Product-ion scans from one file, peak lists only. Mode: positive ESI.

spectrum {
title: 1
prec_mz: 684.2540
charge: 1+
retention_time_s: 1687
idx	Peak m/z	abundance [%]
1	343.2908	16
2	434.2197	36
3	441.9126	10
4	514.0809	12
5	515.1688	14
6	523.4409	11
7	527.2797	20
8	529.2238	15
9	530.2344	13
10	538.3143	10
11	539.3353	13
12	553.8725	11
13	556.3247	10
14	557.3965	9
15	567.3623	9
16	568.3624	11
17	569.3370	10
18	570.2344	16
19	571.3658	14
20	572.2096	10
21	641.3549	12
22	642.3660	24
23	649.4575	16
24	650.4377	13
25	667.2594	100
26	668.3248	74
27	669.3401	29
28	676.5608	15
}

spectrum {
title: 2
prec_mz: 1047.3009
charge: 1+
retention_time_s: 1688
idx	Peak m/z	abundance [%]
1	480.3649	17
2	543.1760	73
3	544.2999	54
4	709.4711	29
5	710.4865	25
6	711.5881	24
7	723.2382	20
8	724.4775	42
9	725.5562	31
10	802.7247	29
11	803.5781	58
12	804.5194	100
13	805.5234	22
14	816.7468	20
15	818.2974	31
16	934.5933	31
17	935.5978	31
18	948.6775	16
19	949.7706	16
20	975.6884	22
21	976.7144	24
22	1004.4489	21
23	1019.5486	17
24	1020.6595	28
25	1021.7754	16
26	1029.8606	50
27	1030.5712	61
28	1031.5233	46
}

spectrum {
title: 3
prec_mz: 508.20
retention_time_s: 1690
idx	Peak m/z	abundance [%]
1	336.3615	5
2	345.2798	8
3	347.2523	100
4	365.1241	5
5	392.8935	6
6	394.2144	4
7	417.1591	7
8	418.0536	9
9	426.2001	12
10	427.0980	10
11	464.1939	5
12	477.3408	5
13	489.1886	7
14	490.2676	11
15	491.1817	13
16	492.4072	6
}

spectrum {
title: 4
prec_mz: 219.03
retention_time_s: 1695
idx	Peak m/z	abundance [%]
1	129.1742	21
2	147.1500	9
3	148.0920	28
4	157.1763	4
5	173.1588	5
6	174.0853	5
7	175.1855	25
8	176.1968	6
9	200.1379	100
10	201.2154	68
11	209.9550	6
}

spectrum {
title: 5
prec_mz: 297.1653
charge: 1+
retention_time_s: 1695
idx	Peak m/z	abundance [%]
1	136.0621	10
2	179.1844	8
3	181.1754	6
4	182.0238	8
5	186.2150	7
6	197.2025	7
7	206.0787	12
8	207.2309	18
9	209.2563	6
10	215.2074	6
11	225.2560	48
12	226.1001	22
13	227.2721	8
14	236.2896	24
15	237.1131	41
16	238.1604	8
17	250.2511	21
18	251.2976	26
19	252.2028	100
20	253.1818	27
21	254.2699	9
22	260.1304	19
23	261.2091	8
24	266.1988	16
25	268.1986	13
26	278.1635	81
27	279.2163	68
28	280.1577	29
}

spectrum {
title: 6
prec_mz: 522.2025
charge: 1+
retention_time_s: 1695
idx	Peak m/z	abundance [%]
1	162.1766	12
2	180.0875	100
3	181.1268	47
4	272.1439	13
5	344.2857	8
6	353.2188	12
7	361.2794	8
8	377.1948	8
9	395.2271	8
10	396.3118	8
11	400.9597	9
12	402.4950	8
13	403.2241	14
14	408.2394	8
15	409.0945	8
16	410.2790	9
17	434.2683	19
18	443.3737	17
19	463.1796	12
20	466.3685	10
21	479.3210	9
22	487.1973	11
23	488.2577	8
24	505.2932	50
25	506.2778	35
26	507.2600	17
27	514.0944	12
28	515.0569	22
}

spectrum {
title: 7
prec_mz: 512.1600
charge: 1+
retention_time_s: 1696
idx	Peak m/z	abundance [%]
1	305.2904	32
2	331.2957	16
3	349.2538	22
4	350.3382	16
5	355.4201	12
6	364.4077	13
7	365.2790	25
8	374.1470	17
9	382.3843	21
10	383.2206	25
11	391.2251	13
12	392.1927	50
13	397.3173	13
14	398.2007	15
15	422.0934	12
16	440.3877	11
17	447.3969	18
18	450.3349	11
19	451.1945	22
20	452.1255	25
21	467.3452	13
22	468.3810	25
23	493.2174	93
24	494.2232	100
25	495.2188	20
26	502.6847	32
27	503.5298	18
28	510.6529	22
}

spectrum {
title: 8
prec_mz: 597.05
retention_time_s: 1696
idx	Peak m/z	abundance [%]
1	353.2338	18
2	368.2745	14
3	425.3961	33
4	426.3781	17
5	434.3506	26
6	435.3071	15
7	449.3045	25
8	461.2209	20
9	464.1537	17
10	465.2105	12
11	467.2318	42
12	468.2755	48
13	481.4805	32
14	482.3396	16
15	483.3814	26
16	497.5475	12
17	506.3170	35
18	507.3448	21
19	515.1992	47
20	552.3031	29
21	553.2587	17
22	561.2234	11
23	566.2956	26
24	578.2871	100
25	579.3625	100
26	580.1615	28
27	587.1361	13
28	588.4822	20
}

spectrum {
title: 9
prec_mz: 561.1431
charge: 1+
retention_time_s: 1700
idx	Peak m/z	abundance [%]
1	219.1982	24
2	390.4450	20
3	398.3297	19
4	399.2444	15
5	413.3995	18
6	429.1997	32
7	431.3388	17
8	432.2799	22
9	433.1730	16
10	440.1921	19
11	441.1598	28
12	445.5238	19
13	447.3739	22
14	499.5826	21
15	500.3556	29
16	501.1520	24
17	516.3280	27
18	517.3120	26
19	518.2192	20
20	525.3535	23
21	530.2534	19
22	531.3870	16
23	542.2745	79
24	543.2136	100
25	544.2822	79
26	551.0381	15
27	551.9692	26
28	553.1432	19
}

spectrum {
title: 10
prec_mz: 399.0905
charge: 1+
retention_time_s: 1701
idx	Peak m/z	abundance [%]
1	236.2318	5
2	251.1385	7
3	267.1423	9
4	268.2057	4
5	270.2512	6
6	279.1223	5
7	283.2623	10
8	285.1350	8
9	286.2031	12
10	293.3662	8
11	298.2842	5
12	299.2961	8
13	300.9288	7
14	308.1607	15
15	309.2648	6
16	323.3197	6
17	327.3317	6
18	336.2101	39
19	338.1940	6
20	353.4015	6
21	354.2309	10
22	356.4066	5
23	362.3496	9
24	363.3135	10
25	368.3647	4
26	380.2909	100
27	381.2339	39
28	382.2773	28
}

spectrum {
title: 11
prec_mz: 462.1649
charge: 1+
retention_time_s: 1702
idx	Peak m/z	abundance [%]
1	280.2711	9
2	299.0746	10
3	332.3152	7
4	334.3710	7
5	341.3456	8
6	346.2791	21
7	348.3760	14
8	362.3812	10
9	364.4288	9
10	365.7036	8
11	371.4044	8
12	372.2025	13
13	378.2176	8
14	390.3438	12
15	392.4215	7
16	401.2065	10
17	403.3954	8
18	417.4670	14
19	418.3275	9
20	426.4001	7
21	432.3263	11
22	443.2131	56
23	444.2247	35
24	445.2036	100
25	446.2025	37
26	451.8294	7
27	452.8355	7
28	453.8355	8
}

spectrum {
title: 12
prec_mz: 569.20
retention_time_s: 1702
idx	Peak m/z	abundance [%]
1	226.0381	15
2	227.0786	11
3	347.2579	8
4	365.1563	10
5	388.1988	9
6	396.2941	8
7	406.4146	12
8	407.2550	20
9	421.4879	8
10	437.4083	8
11	438.2786	8
12	439.1972	16
13	440.3142	9
14	449.1812	33
15	453.3582	15
16	454.2631	13
17	455.4484	8
18	466.7144	10
19	479.2508	16
20	507.3928	8
21	509.1904	100
22	510.2496	9
23	524.5829	8
24	525.4060	15
25	526.3033	9
26	550.2534	46
27	551.2498	64
28	552.2906	32
}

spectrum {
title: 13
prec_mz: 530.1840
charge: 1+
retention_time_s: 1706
idx	Peak m/z	abundance [%]
1	347.1563	39
2	348.1227	24
3	349.1365	79
4	350.2745	24
5	365.1666	42
6	366.1579	28
7	367.1428	89
8	368.2423	15
9	398.2475	7
10	401.3289	7
11	408.0847	7
12	409.0855	10
13	410.2475	21
14	414.4164	10
15	415.3579	5
16	416.3229	8
17	439.2723	5
18	440.3282	6
19	467.2759	8
20	468.2826	13
21	469.2470	64
22	470.3404	12
23	485.4062	7
24	511.2068	45
25	512.2816	100
26	513.2608	33
27	520.4517	7
28	521.2987	16
}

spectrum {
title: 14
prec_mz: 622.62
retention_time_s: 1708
idx	Peak m/z	abundance [%]
1	279.1904	10
2	299.0254	22
3	379.2728	10
4	401.2593	9
5	456.3859	13
6	461.1388	15
7	474.3611	19
8	492.3770	22
9	493.3051	22
10	501.3436	14
11	503.2143	9
12	504.3201	9
13	506.3490	20
14	507.2861	16
15	508.3770	22
16	531.4636	11
17	533.3582	9
18	547.4045	12
19	550.4652	11
20	576.2776	9
21	577.3032	26
22	580.5508	10
23	585.1525	9
24	591.2960	11
25	592.4674	9
26	603.3353	100
27	604.2552	70
28	605.2341	51
}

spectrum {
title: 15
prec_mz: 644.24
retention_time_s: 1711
idx	Peak m/z	abundance [%]
1	415.3184	14
2	423.2192	26
3	459.5252	14
4	481.2743	19
5	482.4348	18
6	487.2064	15
7	512.0991	19
8	513.1051	15
9	514.1903	30
10	515.4193	17
11	516.3345	23
12	523.3958	16
13	524.2751	18
14	527.3204	14
15	528.5090	21
16	529.3386	18
17	530.3842	19
18	531.2371	14
19	554.1196	16
20	583.4563	14
21	599.3495	20
22	600.4098	48
23	601.4005	20
24	609.4049	20
25	625.2282	69
26	626.3566	100
27	627.3895	94
28	628.4091	26
}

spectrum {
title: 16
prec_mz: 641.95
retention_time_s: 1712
idx	Peak m/z	abundance [%]
1	374.1013	13
2	479.1284	19
3	480.4039	19
4	505.0577	16
5	511.2201	21
6	512.2314	45
7	513.3153	20
8	514.3754	20
9	522.2555	23
10	524.2219	13
11	526.2852	20
12	527.5449	27
13	528.4125	23
14	570.3168	13
15	571.5224	13
16	579.1901	12
17	581.3239	22
18	582.2213	19
19	597.3508	19
20	598.4752	36
21	606.4702	14
22	611.2778	21
23	612.3736	17
24	622.6884	18
25	623.3745	100
26	624.3126	99
27	625.4024	88
28	626.4532	20
}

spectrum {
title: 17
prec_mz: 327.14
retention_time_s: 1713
idx	Peak m/z	abundance [%]
1	133.1238	8
2	177.1751	5
3	209.1133	5
4	210.2412	6
5	215.2204	5
6	226.2053	8
7	228.1810	6
8	229.1407	11
9	237.1906	9
10	240.1946	5
11	245.9563	5
12	249.1649	6
13	266.2269	19
14	267.2626	12
15	268.1724	9
16	280.1606	9
17	281.2566	7
18	282.2214	21
19	283.2938	22
20	284.2738	15
21	296.3174	9
22	304.2852	6
23	308.2474	40
24	309.2705	41
25	310.2017	100
26	311.2332	11
27	313.1131	8
28	319.2798	13
}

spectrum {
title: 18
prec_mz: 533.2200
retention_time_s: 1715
idx	Peak m/z	abundance [%]
1	362.2930	100
2	369.1936	19
3	370.1619	14
4	372.1628	14
5	403.1847	20
6	404.1877	16
7	412.2483	18
8	413.2548	15
9	417.3490	40
10	419.4595	22
11	432.4456	13
12	443.1162	18
13	458.4911	14
14	470.2110	23
15	472.1240	15
16	473.4121	17
17	488.2310	22
18	489.1844	26
19	490.3077	18
20	497.3595	13
21	502.1964	22
22	514.1825	62
23	515.2111	90
24	516.2723	55
25	517.4154	19
26	523.1308	29
27	524.6799	28
28	525.5078	13
}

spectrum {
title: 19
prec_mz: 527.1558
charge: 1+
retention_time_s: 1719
idx	Peak m/z	abundance [%]
1	185.1751	5
2	305.2838	6
3	347.1574	89
4	348.2619	9
5	365.1871	100
6	366.2729	12
7	407.1603	4
8	467.2129	52
9	468.2376	10
10	509.1361	24
}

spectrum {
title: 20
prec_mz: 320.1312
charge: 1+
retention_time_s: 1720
idx	Peak m/z	abundance [%]
1	186.2399	6
2	204.2021	61
3	205.2137	5
4	229.2570	11
5	256.1313	5
6	259.1499	5
7	260.1000	12
8	261.1968	19
9	273.1088	5
10	274.2763	12
11	275.2666	8
12	283.2123	5
13	284.1641	6
14	301.1980	100
15	302.2173	42
16	303.2503	28
}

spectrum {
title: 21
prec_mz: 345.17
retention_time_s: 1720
idx	Peak m/z	abundance [%]
1	118.0267	66
2	147.0421	8
3	156.1039	8
4	179.1410	10
5	197.0634	10
6	213.1914	10
7	226.9046	12
8	228.1400	44
9	245.1036	8
10	246.1109	10
11	255.0712	32
12	255.9808	8
13	264.2075	84
14	264.8079	12
15	283.1627	10
16	284.3432	9
17	285.2864	18
18	299.2169	12
19	300.1757	15
20	301.2088	16
21	309.1160	11
22	310.2642	14
23	315.2721	8
24	326.1766	60
25	327.2067	100
26	328.2675	39
27	335.3090	9
28	336.1549	14
}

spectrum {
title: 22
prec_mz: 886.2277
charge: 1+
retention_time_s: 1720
idx	Peak m/z	abundance [%]
1	543.2091	14
2	544.2246	19
3	645.4670	39
4	689.2428	14
5	700.5292	11
6	738.4283	20
7	739.3964	20
8	740.4446	12
9	754.5743	13
10	756.5618	23
11	757.4542	12
12	767.2955	10
13	768.2639	10
14	770.2793	33
15	771.3778	18
16	772.3370	28
17	823.7231	10
18	826.2150	17
19	841.3611	15
20	842.4138	29
21	843.3561	19
22	850.3896	21
23	851.4946	10
24	857.4993	10
25	867.4407	68
26	868.4103	100
27	869.4044	50
28	870.4998	30
}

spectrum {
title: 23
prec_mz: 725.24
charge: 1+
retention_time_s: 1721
idx	Peak m/z	abundance [%]
1	381.2781	9
2	382.1782	24
3	383.1911	13
4	527.2141	16
5	559.1281	10
6	577.3531	11
7	578.3253	19
8	593.3270	13
9	594.2919	11
10	595.3060	14
11	596.3276	22
12	604.2898	16
13	609.2493	22
14	610.2033	19
15	611.3882	10
16	612.4628	11
17	634.3600	10
18	662.2599	9
19	663.6539	20
20	680.2310	44
21	681.3356	18
22	688.3246	16
23	690.4347	12
24	694.4050	12
25	706.3047	95
26	707.2910	100
27	708.3475	37
28	715.0129	15
}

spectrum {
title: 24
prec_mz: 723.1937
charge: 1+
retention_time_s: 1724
idx	Peak m/z	abundance [%]
1	380.3938	8
2	381.1234	100
3	480.3098	4
4	494.0711	6
5	527.3495	6
6	543.0271	6
7	584.3191	5
8	585.3687	4
9	591.2451	6
10	592.2429	5
11	593.3536	6
12	594.4501	5
13	603.2067	5
14	606.3815	4
15	607.3627	6
16	608.4091	7
17	609.2842	5
18	610.4625	7
19	662.2847	6
20	663.2921	4
21	678.4374	10
22	679.2968	9
23	680.4122	4
24	704.2935	18
25	705.2924	37
26	706.3364	22
27	707.3860	7
}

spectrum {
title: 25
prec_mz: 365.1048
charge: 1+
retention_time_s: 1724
idx	Peak m/z	abundance [%]
1	185.0759	5
2	203.1488	100
3	204.2136	6
4	305.1377	77
5	306.2342	9
6	347.1445	61
7	348.1741	8
}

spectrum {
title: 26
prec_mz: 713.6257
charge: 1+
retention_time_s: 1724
idx	Peak m/z	abundance [%]
1	208.1133	22
2	370.3169	20
3	429.2318	34
4	527.2073	72
5	528.2308	21
6	533.0228	22
7	543.2584	25
8	551.2898	24
9	565.0461	26
10	566.1997	27
11	584.3260	19
12	592.2102	67
13	593.3432	28
14	597.4421	20
15	615.3309	18
16	652.2515	37
17	653.2332	19
18	654.3491	25
19	668.4556	21
20	669.4423	29
21	670.4669	33
22	677.6001	19
23	678.2954	19
24	683.2642	19
25	694.3412	88
26	695.3120	97
27	696.2657	100
28	697.3177	21
}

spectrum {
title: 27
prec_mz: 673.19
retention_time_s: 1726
idx	Peak m/z	abundance [%]
1	331.1050	34
2	347.1245	18
3	348.2418	12
4	407.1458	15
5	451.2088	15
6	509.2273	41
7	510.2358	100
8	511.2117	28
9	526.2572	12
10	527.3701	13
11	543.2970	16
12	545.3962	11
13	552.3840	10
14	553.3467	11
15	557.3615	15
16	558.3843	11
17	559.3369	9
18	600.3494	11
19	612.2406	14
20	613.2812	11
21	614.2612	14
22	628.3679	15
23	629.3541	17
24	630.2526	20
25	637.3419	10
26	654.2177	51
27	655.2321	55
28	656.3972	47
}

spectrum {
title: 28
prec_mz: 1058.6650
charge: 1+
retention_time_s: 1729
idx	Peak m/z	abundance [%]
1	391.4037	18
2	463.3619	43
3	464.4659	10
4	481.3677	11
5	594.4332	29
6	595.5211	7
7	671.6010	6
8	707.4919	83
9	708.5034	28
10	717.5436	5
11	742.6173	23
12	743.6927	10
13	814.5591	100
14	815.5721	45
15	832.5421	8
16	833.5735	5
17	915.7673	5
18	945.6122	46
19	946.7036	28
20	960.7341	6
21	986.6237	19
22	987.6893	14
23	1030.6542	13
24	1031.6825	8
25	1040.6530	25
26	1041.6392	10
}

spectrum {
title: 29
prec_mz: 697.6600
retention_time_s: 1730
idx	Peak m/z	abundance [%]
1	429.2517	11
2	476.3992	23
3	525.4510	21
4	526.4667	15
5	527.2241	100
6	528.3425	21
7	534.1829	20
8	535.2461	18
9	549.1706	16
10	550.2887	16
11	567.3375	17
12	568.2554	18
13	569.3562	14
14	576.2312	40
15	577.1335	26
16	578.1765	19
17	581.2824	13
18	583.3497	17
19	635.6758	11
20	636.2930	16
21	637.2097	22
22	638.1838	13
23	652.3478	19
24	653.2760	14
25	654.3229	17
26	678.4185	48
27	679.2653	50
28	680.2642	47
}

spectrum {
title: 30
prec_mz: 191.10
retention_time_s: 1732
idx	Peak m/z	abundance [%]
1	113.1200	5
2	130.1502	10
3	144.1219	6
4	146.1829	11
5	147.0320	8
6	155.1998	5
7	172.1841	24
8	173.1288	100
9	174.1552	17
}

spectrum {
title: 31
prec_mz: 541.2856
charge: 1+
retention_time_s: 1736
idx	Peak m/z	abundance [%]
1	347.2886	23
2	361.2230	14
3	379.1644	48
4	393.2915	11
5	394.3437	20
6	409.1892	15
7	411.2396	12
8	412.2620	26
9	413.3141	18
10	420.0718	22
11	421.2266	26
12	423.2693	15
13	425.3199	11
14	426.3045	13
15	427.1971	40
16	428.3558	12
17	441.2009	12
18	444.2120	41
19	469.0691	14
20	480.2381	16
21	481.3020	12
22	496.3374	17
23	497.3464	12
24	505.2451	20
25	522.3120	76
26	523.2312	100
27	524.2212	40
28	531.4143	27
}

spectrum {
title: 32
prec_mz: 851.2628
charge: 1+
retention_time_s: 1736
idx	Peak m/z	abundance [%]
1	347.2097	11
2	365.1811	5
3	509.2386	60
4	510.2904	5
5	527.2292	31
6	528.2637	4
7	629.2448	8
8	671.2727	84
9	672.2662	13
10	689.2638	100
11	690.3086	12
12	731.2698	10
13	791.2354	83
14	792.2755	12
15	832.5385	4
16	833.3914	11
}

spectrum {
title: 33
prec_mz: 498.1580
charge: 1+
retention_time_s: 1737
idx	Peak m/z	abundance [%]
1	317.2954	17
2	335.1876	23
3	336.2459	13
4	351.2713	38
5	365.2042	29
6	366.2433	14
7	369.3535	25
8	377.1265	53
9	378.2015	19
10	382.1095	22
11	383.2350	30
12	384.2523	20
13	385.2150	20
14	398.1362	18
15	407.6520	18
16	436.0426	17
17	437.0669	43
18	438.1389	13
19	439.1887	12
20	452.4418	15
21	453.2651	23
22	454.3488	24
23	462.3324	12
24	463.2291	14
25	479.2412	89
26	480.2671	100
27	481.4065	34
28	488.6677	23
}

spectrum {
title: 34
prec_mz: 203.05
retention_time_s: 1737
idx	Peak m/z	abundance [%]
1	82.0828	10
2	83.0947	9
3	112.0838	13
4	118.1212	19
5	142.0708	100
6	183.2092	15
7	184.0807	12
8	185.0890	19
9	185.9386	6
10	192.1416	25
}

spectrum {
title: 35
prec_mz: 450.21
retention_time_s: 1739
idx	Peak m/z	abundance [%]
1	223.1091	54
2	318.3825	7
3	319.2202	7
4	330.2408	27
5	332.1937	8
6	333.2530	9
7	337.3344	8
8	342.2985	12
9	350.0842	7
10	355.4131	8
11	360.0557	9
12	365.2721	12
13	381.1233	50
14	389.1993	11
15	393.3563	7
16	402.9933	100
17	404.0377	14
18	405.2998	13
19	406.3005	12
20	407.3167	8
21	413.3102	8
22	414.2523	29
23	420.4644	18
24	431.2955	47
25	432.2307	74
26	433.2668	22
27	440.1607	10
28	440.9575	16
}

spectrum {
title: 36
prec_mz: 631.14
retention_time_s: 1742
idx	Peak m/z	abundance [%]
1	289.2238	17
2	458.8509	13
3	467.3745	15
4	468.2943	13
5	469.2022	22
6	484.2844	19
7	485.1803	19
8	494.2668	15
9	499.2473	13
10	502.2588	13
11	503.3936	15
12	510.1960	24
13	511.2870	20
14	540.0714	13
15	541.1776	16
16	542.2926	16
17	570.2076	38
18	571.2769	30
19	586.2384	24
20	587.1307	22
21	588.2365	18
22	595.4644	13
23	600.2017	13
24	601.1219	15
25	612.3247	68
26	613.3366	100
27	614.2686	59
28	615.3972	15
}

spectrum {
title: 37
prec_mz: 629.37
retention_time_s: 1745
idx	Peak m/z	abundance [%]
1	466.4903	11
2	467.2038	22
3	476.1066	9
4	477.1279	18
5	481.3531	9
6	482.3746	17
7	497.3500	16
8	499.4510	19
9	500.3233	18
10	501.3253	11
11	508.2800	9
12	509.2219	26
13	513.3037	35
14	514.2208	12
15	515.2300	16
16	527.4235	10
17	529.2505	11
18	567.4264	10
19	569.1664	50
20	570.3562	20
21	584.3857	31
22	585.3781	17
23	593.3253	14
24	598.3052	15
25	610.2979	100
26	611.3126	90
27	612.3950	42
28	619.4024	9
}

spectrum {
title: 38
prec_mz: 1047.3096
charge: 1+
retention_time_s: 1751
idx	Peak m/z	abundance [%]
1	463.3534	24
2	464.4238	16
3	479.2407	16
4	543.2568	18
5	694.5215	14
6	707.5105	37
7	708.5793	67
8	709.5371	40
9	723.4812	33
10	724.6393	15
11	729.5947	15
12	730.6050	19
13	800.6954	33
14	801.6022	100
15	802.5000	80
16	803.4861	22
17	815.7635	15
18	816.5056	19
19	932.6954	48
20	933.6005	30
21	947.6168	15
22	948.7179	15
23	973.5656	16
24	974.6368	27
25	1018.6814	16
26	1027.5623	23
27	1028.6217	54
28	1029.6687	39
}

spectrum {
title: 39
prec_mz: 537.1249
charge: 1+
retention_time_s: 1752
idx	Peak m/z	abundance [%]
1	373.3614	11
2	375.0171	11
3	389.3333	10
4	390.3762	12
5	405.0473	14
6	406.0035	10
7	407.2734	25
8	416.0252	9
9	417.0221	12
10	421.3141	33
11	422.4070	19
12	423.2674	24
13	437.3528	15
14	447.4547	10
15	474.3186	11
16	476.1080	17
17	477.1412	19
18	481.4797	13
19	492.2416	41
20	493.3612	16
21	501.6568	12
22	506.4177	12
23	518.2853	100
24	519.3049	79
25	520.2877	33
26	526.6095	15
27	527.6089	21
28	535.5704	47
}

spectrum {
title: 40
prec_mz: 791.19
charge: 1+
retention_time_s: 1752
idx	Peak m/z	abundance [%]
1	407.2823	12
2	446.1890	12
3	448.2698	14
4	467.1957	9
5	509.3727	18
6	527.1644	10
7	528.3003	27
8	537.6847	13
9	569.2629	16
10	629.3932	44
11	642.8503	10
12	659.3286	15
13	662.3971	16
14	671.3390	61
15	672.4883	10
16	675.3484	17
17	728.3768	22
18	730.3180	10
19	731.2820	87
20	732.2428	18
21	746.2896	36
22	747.3218	17
23	755.4432	11
24	760.3322	15
25	767.9081	15
26	772.2916	100
27	773.3701	85
28	774.3347	29
}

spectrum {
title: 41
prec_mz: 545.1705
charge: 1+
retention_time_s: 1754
idx	Peak m/z	abundance [%]
1	366.4072	16
2	384.1296	28
3	399.1799	12
4	400.2610	10
5	411.2071	16
6	415.1092	17
7	417.2648	12
8	418.4033	16
9	426.1500	17
10	428.1623	27
11	429.3121	10
12	431.3917	21
13	432.2468	24
14	433.4874	11
15	441.4589	10
16	446.4329	13
17	484.3603	18
18	486.0691	12
19	487.1350	13
20	502.2452	20
21	503.3066	19
22	504.3707	18
23	516.2541	13
24	528.2910	100
25	529.2482	86
26	530.2600	71
27	531.3046	15
28	537.5822	13
}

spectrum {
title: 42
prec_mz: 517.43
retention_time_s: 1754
idx	Peak m/z	abundance [%]
1	264.1731	38
2	345.1705	54
3	346.1443	17
4	354.1150	20
5	355.2390	23
6	365.0645	40
7	370.2891	22
8	371.2265	26
9	389.2829	29
10	397.2692	21
11	399.2206	17
12	402.1585	19
13	403.2768	20
14	404.2599	23
15	426.1565	49
16	426.9446	81
17	435.3790	59
18	436.4117	24
19	472.3697	21
20	473.3573	19
21	481.3811	18
22	486.2662	24
23	487.2084	18
24	498.3322	91
25	499.3225	100
26	500.2970	82
27	507.5329	53
28	509.1749	19
}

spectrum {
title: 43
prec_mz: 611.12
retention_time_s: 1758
idx	Peak m/z	abundance [%]
1	268.2651	12
2	366.2427	17
3	367.1822	12
4	368.3609	10
5	382.2784	16
6	396.2642	11
7	435.3062	10
8	448.2792	15
9	449.3576	10
10	460.2481	15
11	463.3342	15
12	464.2719	12
13	476.2194	13
14	479.3116	17
15	481.3464	20
16	482.3559	26
17	495.1413	37
18	496.3989	11
19	497.3219	39
20	498.2148	27
21	549.4182	14
22	566.2716	31
23	567.3188	19
24	574.3755	10
25	580.1368	10
26	592.3051	94
27	593.3374	100
28	594.4379	27
}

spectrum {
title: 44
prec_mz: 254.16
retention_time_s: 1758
idx	Peak m/z	abundance [%]
1	194.1462	60
2	195.1547	100
3	196.1477	17
4	235.1247	5
5	237.2092	38
6	238.1736	8
}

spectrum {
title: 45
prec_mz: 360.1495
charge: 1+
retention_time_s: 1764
idx	Peak m/z	abundance [%]
1	147.1077	18
2	175.2246	16
3	180.2080	14
4	195.2495	13
5	214.1881	12
6	228.1777	26
7	239.1369	14
8	240.1970	14
9	245.2685	14
10	246.2793	16
11	259.9510	11
12	269.2476	12
13	270.0875	17
14	271.2900	14
15	295.2888	11
16	299.0357	100
17	300.1963	27
18	314.2380	12
19	315.1878	14
20	316.1599	11
21	317.1130	12
22	325.2495	11
23	328.9160	11
24	341.2054	63
25	342.2512	91
26	343.1969	64
27	344.2959	29
28	350.7325	14
}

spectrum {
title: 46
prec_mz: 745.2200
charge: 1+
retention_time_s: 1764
idx	Peak m/z	abundance [%]
1	402.2154	11
2	403.1093	32
3	516.4022	9
4	527.2675	67
5	528.1907	12
6	575.4846	8
7	583.2330	14
8	597.3959	11
9	598.3229	15
10	599.3826	11
11	615.2567	11
12	616.3383	12
13	624.3560	12
14	625.2476	23
15	628.3188	13
16	629.2081	18
17	630.2427	15
18	655.0104	13
19	673.3450	8
20	684.3563	10
21	685.4120	10
22	700.3450	15
23	701.2872	22
24	709.4196	12
25	710.4617	10
26	726.3685	47
27	727.3538	100
28	728.3461	41
}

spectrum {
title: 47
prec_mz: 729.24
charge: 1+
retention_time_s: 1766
idx	Peak m/z	abundance [%]
1	387.2672	28
2	391.4424	16
3	421.0618	15
4	485.1277	19
5	500.5200	19
6	528.5604	17
7	542.9484	15
8	549.2202	18
9	581.0315	13
10	582.2007	25
11	583.1828	33
12	599.3215	38
13	608.1817	15
14	609.3213	18
15	613.3376	40
16	614.4196	23
17	615.4780	15
18	629.2849	15
19	642.2765	20
20	666.4182	21
21	668.2623	14
22	684.4385	14
23	685.3440	20
24	686.4668	20
25	710.3234	90
26	711.2985	100
27	712.2883	67
28	720.2332	21
}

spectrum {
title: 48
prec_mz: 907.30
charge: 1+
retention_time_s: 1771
idx	Peak m/z	abundance [%]
1	564.3124	37
2	565.2491	13
3	611.2312	13
4	612.2314	34
5	689.3238	20
6	690.2599	12
7	760.3073	12
8	769.5194	18
9	770.3287	31
10	775.3159	12
11	777.4047	26
12	778.3302	17
13	790.3671	11
14	791.4523	20
15	792.4553	15
16	793.4412	15
17	845.4722	12
18	861.3429	21
19	862.4045	30
20	863.3815	20
21	864.4506	15
22	872.4203	11
23	876.5024	11
24	887.3801	44
25	888.4149	100
26	889.4476	83
27	890.4357	54
28	891.4840	11
}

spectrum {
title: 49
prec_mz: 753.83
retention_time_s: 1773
idx	Peak m/z	abundance [%]
1	411.2014	14
2	429.1349	18
3	524.3906	13
4	527.3407	15
5	554.7877	19
6	589.1796	13
7	606.4333	13
8	607.4135	11
9	622.1732	16
10	623.3007	19
11	624.3127	22
12	625.3539	18
13	633.3929	11
14	634.3109	10
15	638.3693	19
16	639.3671	21
17	640.4976	12
18	641.4713	11
19	691.3888	12
20	693.3962	11
21	708.1937	11
22	709.4047	28
23	710.3074	21
24	734.4894	61
25	735.3726	100
26	736.3097	67
27	737.3778	16
28	744.6936	10
}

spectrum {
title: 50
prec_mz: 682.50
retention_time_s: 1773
idx	Peak m/z	abundance [%]
1	407.1387	11
2	453.3559	14
3	495.2184	15
4	519.4535	12
5	527.2938	29
6	528.3140	14
7	534.2034	19
8	535.2643	14
9	550.3019	20
10	552.3508	18
11	553.4042	18
12	554.2922	15
13	562.1443	13
14	564.7949	14
15	566.3186	20
16	567.4225	14
17	568.2950	29
18	582.4413	21
19	607.3856	11
20	622.1040	23
21	637.4015	25
22	638.4330	15
23	639.3571	16
24	645.3453	12
25	663.3389	100
26	664.4124	63
27	665.3665	67
28	666.3373	17
}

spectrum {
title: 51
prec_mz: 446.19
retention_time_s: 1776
idx	Peak m/z	abundance [%]
1	328.2162	5
2	330.2233	14
3	411.2578	4
4	429.2812	100
5	430.2814	23
}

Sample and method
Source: Bacillus
Mass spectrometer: LTQ FT
Method: nanoDESI LTQ FT
Material: bacterial colony
Project: MS/MS networking guided analysis of molecule and gene cluster families - Figure 1
Accession: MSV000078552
